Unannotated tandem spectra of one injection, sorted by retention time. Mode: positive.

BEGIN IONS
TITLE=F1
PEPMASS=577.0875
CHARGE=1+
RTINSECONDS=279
405.0489 999
423.0603 593
531.0836 480
549.0931 220
387.0396 112
337.6625 82
337.7058 67
369.0272 60
473.0849 52
221.0458 51
247.8108 49
172.0161 47
201.2466 46
END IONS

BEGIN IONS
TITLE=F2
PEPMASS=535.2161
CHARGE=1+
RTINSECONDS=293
535.2149 999
287.0551 540
435.1270 156
407.1297 110
147.0438 57
337.6695 19
192.0229 17
443.2152 16
206.0365 15
102.0325 14
82.9002 14
54.9267 12
END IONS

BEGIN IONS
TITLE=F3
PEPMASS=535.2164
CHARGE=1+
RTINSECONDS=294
287.0547 999
535.2094 800
435.1243 119
147.0443 108
407.1328 90
337.6521 88
337.6895 55
463.2349 45
246.9258 44
180.9078 43
126.0794 38
62.0544 36
59.9128 34
END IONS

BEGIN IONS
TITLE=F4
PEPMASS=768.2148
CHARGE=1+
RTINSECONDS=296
337.0705 999
323.0544 295
181.0496 240
163.0395 214
295.0614 130
139.0390 120
267.0646 112
759.2239 87
427.9265 86
708.6460 81
527.4403 75
383.2094 69
69.0771 67
113.9268 66
END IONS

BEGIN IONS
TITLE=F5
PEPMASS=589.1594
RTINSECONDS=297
589.1597 999
529.1379 477
367.1086 176
469.1179 70
181.0503 65
385.0989 48
265.0742 41
401.9554 41
300.7061 38
283.0881 36
182.0545 36
361.9692 36
183.1553 29
91.0697 29
END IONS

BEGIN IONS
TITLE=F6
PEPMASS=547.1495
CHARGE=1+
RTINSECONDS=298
547.1488 999
487.1272 804
265.0740 139
427.1072 131
283.0848 126
307.0842 96
367.1052 70
343.0861 69
399.1123 57
223.0636 46
247.0641 35
385.0970 34
456.3543 28
328.2646 27
325.0947 24
346.3831 24
428.7013 23
295.3131 21
END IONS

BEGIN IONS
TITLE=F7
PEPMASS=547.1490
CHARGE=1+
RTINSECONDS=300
547.1489 999
487.1274 832
427.1072 179
265.0751 139
283.0847 135
307.0849 74
399.1107 65
367.1073 54
343.0838 53
223.0640 46
445.1177 38
251.0230 36
247.0641 33
385.0934 24
241.0753 22
269.0332 20
361.0948 19
520.2609 18
END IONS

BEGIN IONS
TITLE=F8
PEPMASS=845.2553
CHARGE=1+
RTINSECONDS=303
411.0594 999
485.1684 706
291.0385 358
429.0714 342
383.1371 307
665.2113 229
249.0286 152
591.1026 132
371.1372 121
485.1051 99
471.0789 93
365.1254 78
545.1711 69
267.0388 58
531.1053 56
747.3240 50
835.3233 46
309.0499 45
END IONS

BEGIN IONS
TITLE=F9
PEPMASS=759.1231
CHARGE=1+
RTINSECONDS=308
417.0493 999
399.0392 869
255.0171 421
163.0388 351
211.0270 328
371.0429 306
389.0542 278
237.0060 191
327.0545 133
273.0279 132
355.0495 126
373.0595 116
353.0337 106
229.0384 95
193.0173 90
435.0638 77
381.0316 77
459.0941 67
END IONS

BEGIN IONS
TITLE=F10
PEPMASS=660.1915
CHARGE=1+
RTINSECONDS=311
121.0285 999
163.0386 434
265.0700 290
139.0390 289
283.0816 205
337.6799 75
337.7169 70
97.0291 53
139.0300 44
127.0391 44
447.1331 42
406.0340 41
104.9796 36
98.1290 33
END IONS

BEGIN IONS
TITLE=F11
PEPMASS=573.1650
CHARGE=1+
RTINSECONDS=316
573.1636 999
513.1434 985
265.0765 185
453.1234 166
283.0856 127
425.1290 79
369.1018 73
223.0642 69
513.0693 59
307.0846 50
365.1495 43
471.1294 42
260.0280 38
570.4281 38
265.0993 35
90.9211 34
END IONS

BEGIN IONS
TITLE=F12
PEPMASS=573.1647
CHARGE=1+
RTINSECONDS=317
513.1451 999
573.1614 829
453.1253 244
265.0740 184
548.5869 173
514.7040 165
153.8325 158
END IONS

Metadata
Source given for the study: Viridiplantae
Mass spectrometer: Orbitrap Fusion
Sample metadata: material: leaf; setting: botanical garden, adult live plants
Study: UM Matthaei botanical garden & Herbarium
